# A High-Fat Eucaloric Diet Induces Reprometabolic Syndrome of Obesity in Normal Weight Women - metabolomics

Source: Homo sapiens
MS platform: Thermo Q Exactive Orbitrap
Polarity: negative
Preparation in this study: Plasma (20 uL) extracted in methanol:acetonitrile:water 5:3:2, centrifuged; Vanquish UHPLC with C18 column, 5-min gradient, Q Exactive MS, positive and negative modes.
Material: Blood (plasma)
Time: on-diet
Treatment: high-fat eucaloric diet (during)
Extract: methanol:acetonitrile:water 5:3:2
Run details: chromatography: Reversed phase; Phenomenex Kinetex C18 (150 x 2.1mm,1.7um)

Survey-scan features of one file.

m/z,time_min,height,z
636.262,2.00,4.0e4,-
566.338,2.00,9.6e4,-
165.055,2.00,4.7e4,-
646.335,2.01,6.4e4,-
419.230,2.01,5.3e4,-
483.246,2.01,5.1e4,-
199.170,2.01,1.7e5,-
299.198,2.01,8.8e4,-
504.310,2.01,6.3e4,-
433.263,2.01,6.3e4,-
142.050,2.01,4.0e4,-
99.007,2.01,3.5e4,-
435.242,2.01,3.5e4,-
100.932,2.02,3.8e5,-
144.922,2.02,2.4e5,-
270.208,2.02,1.6e5,-
343.213,2.02,1.5e5,-
632.319,2.02,1.3e5,1
269.176,2.02,9.6e4,-
257.133,2.02,5.4e4,-
160.935,2.02,5.3e4,-
568.363,2.03,4.0e5,1
209.118,2.03,1.6e5,-
504.110,2.03,9.6e4,-
599.321,2.03,7.9e4,-
497.129,2.03,7.3e4,-
431.248,2.03,4.8e4,-
197.118,2.03,4.1e4,-
499.127,2.03,3.8e4,-
313.121,2.03,5.7e4,-
268.192,2.03,5.0e4,-
157.900,2.03,4.5e4,-
297.047,2.04,2.7e5,-
315.058,2.04,5.5e4,-
211.127,2.04,1.2e5,-
281.176,2.04,6.2e4,-
295.228,2.04,4.0e4,-
215.051,2.05,1.9e5,-
142.019,2.05,1.6e5,-
248.961,2.05,8.7e4,-
507.158,2.05,6.4e4,-
319.195,2.05,6.0e4,-
521.119,2.05,6.0e4,-
446.140,2.05,5.3e4,-
229.144,2.05,3.8e4,-
377.274,2.05,3.7e4,-
237.150,2.05,3.5e4,-
153.091,2.05,1.9e5,-
291.162,2.05,6.1e4,-
125.096,2.05,5.9e4,-
484.269,2.05,5.8e4,-
210.078,2.06,9.4e4,-
183.067,2.06,8.9e4,-
184.062,2.06,8.2e4,-
216.089,2.06,7.4e4,-
158.071,2.06,7.4e4,-
188.094,2.06,7.4e4,-
202.073,2.06,6.0e4,-
190.073,2.06,5.7e4,-
117.045,2.06,5.6e4,-
176.082,2.06,4.8e4,-
498.284,2.06,4.8e4,-
503.109,2.07,3.1e5,-
582.378,2.07,2.8e5,1
445.138,2.07,2.1e5,-
311.118,2.07,1.4e5,-
626.347,2.07,1.1e5,-
826.562,2.07,8.4e4,-
299.187,2.07,8.0e4,-
224.027,2.07,2.1e5,-
285.066,2.07,1.9e5,-
225.025,2.07,1.4e5,-
612.331,2.07,1.3e5,-
464.315,2.07,8.5e4,-
538.315,2.07,6.8e4,-
445.193,2.07,5.9e4,-
505.106,2.07,5.0e4,-
286.203,2.08,1.2e5,-
91.021,2.08,8.2e4,-
226.181,2.08,5.3e4,-
155.107,2.08,8.5e4,-
191.057,2.08,4.3e4,-
431.176,2.09,2.6e5,1
580.362,2.09,2.6e5,1
566.348,2.09,2.5e5,1
371.139,2.09,2.4e5,1
271.192,2.09,1.7e5,-
421.263,2.09,1.3e5,-
358.124,2.09,1.0e5,-
828.576,2.09,9.2e4,-
435.279,2.09,8.0e4,-
613.335,2.09,4.7e4,-
377.255,2.09,4.6e4,-
360.266,2.09,4.4e4,-
162.953,2.09,4.0e5,-
403.253,2.09,3.8e5,1
215.165,2.09,3.2e5,1
365.183,2.09,1.1e5,-
501.111,2.09,9.2e4,1
339.236,2.09,8.3e4,-
164.950,2.09,7.5e4,-
422.257,2.09,7.3e4,-
359.119,2.09,6.3e4,-
391.234,2.09,4.9e4,-
389.256,2.09,4.2e4,-
480.310,2.09,3.7e4,-
167.107,2.10,2.6e5,-
421.149,2.10,1.7e5,-
277.145,2.10,1.4e5,-
448.168,2.10,7.2e4,-
295.192,2.10,6.7e4,-
497.168,2.11,7.2e4,-
359.245,2.11,4.4e4,-
793.549,2.11,3.9e4,-
102.955,2.11,9.4e4,-
470.287,2.11,4.0e4,-
395.240,2.11,3.3e4,-
282.208,2.12,3.0e5,1
385.171,2.12,1.4e5,-
425.131,2.12,1.1e5,-
357.229,2.12,5.5e4,-
552.331,2.12,4.8e4,-
233.155,2.12,4.3e4,-
199.133,2.12,3.8e4,-
417.268,2.12,2.7e5,-
359.263,2.12,2.1e5,-
447.172,2.12,1.9e5,-
357.247,2.12,1.4e5,-
448.174,2.12,1.3e5,-
219.102,2.12,9.9e4,-
353.184,2.12,8.2e4,-
469.193,2.12,8.2e4,-
455.277,2.12,8.1e4,-
411.385,2.12,6.3e4,-
207.139,2.12,6.0e4,-
225.186,2.12,5.2e4,-
119.034,2.13,3.6e5,-
243.197,2.13,2.8e5,-
191.107,2.13,1.6e5,-
420.153,2.13,9.8e4,-
367.199,2.13,7.2e4,-
379.198,2.13,4.1e4,-
156.000,2.13,3.3e4,-
159.117,2.13,1.2e5,-
371.066,2.13,8.7e4,-
273.111,2.13,8.3e4,-
79.029,2.13,5.3e4,-
341.252,2.13,4.8e4,-
211.134,2.14,2.8e5,-
309.208,2.14,2.1e5,-
297.207,2.14,1.2e5,-
418.272,2.14,8.1e4,-
347.226,2.14,5.0e4,-
419.152,2.14,3.8e5,-
434.153,2.14,4.7e4,-
468.191,2.15,2.8e5,-
802.561,2.15,2.5e5,-
792.579,2.15,1.4e5,-
817.581,2.15,1.1e5,-
283.109,2.15,1.0e5,-
213.186,2.15,8.8e4,-
481.266,2.15,8.3e4,-
329.176,2.15,6.3e4,-
319.177,2.15,5.4e4,-
340.204,2.15,5.2e4,-
361.242,2.15,4.9e4,-
285.186,2.16,1.6e5,-
225.111,2.16,1.4e5,-
467.252,2.16,9.2e4,-
463.329,2.16,9.1e4,-
421.300,2.16,8.2e4,-
229.181,2.16,3.0e5,-
285.207,2.16,2.8e5,-
778.561,2.16,2.1e5,1
433.152,2.16,1.8e5,-
487.419,2.16,9.7e4,-
327.218,2.16,7.9e4,-
112.986,2.16,5.4e4,-
371.244,2.17,1.0e5,-
840.576,2.17,8.8e4,-
818.591,2.17,7.7e4,-
141.066,2.17,6.0e4,-
160.070,2.17,5.9e4,-
117.020,2.17,5.6e4,-
123.066,2.17,4.8e4,-
431.177,2.18,1.8e5,-
91.020,2.18,1.3e5,-
225.149,2.18,1.1e5,-
218.104,2.18,7.8e4,-
226.110,2.18,7.5e4,-
214.110,2.18,7.4e4,-
172.070,2.18,6.9e4,-
251.105,2.18,6.0e4,-
359.084,2.19,1.6e5,-
87.839,2.19,8.9e4,-
804.575,2.19,8.1e4,-
506.138,2.19,6.1e4,-
92.032,2.19,5.8e4,-
297.047,2.20,2.2e5,-
253.181,2.20,1.5e5,-
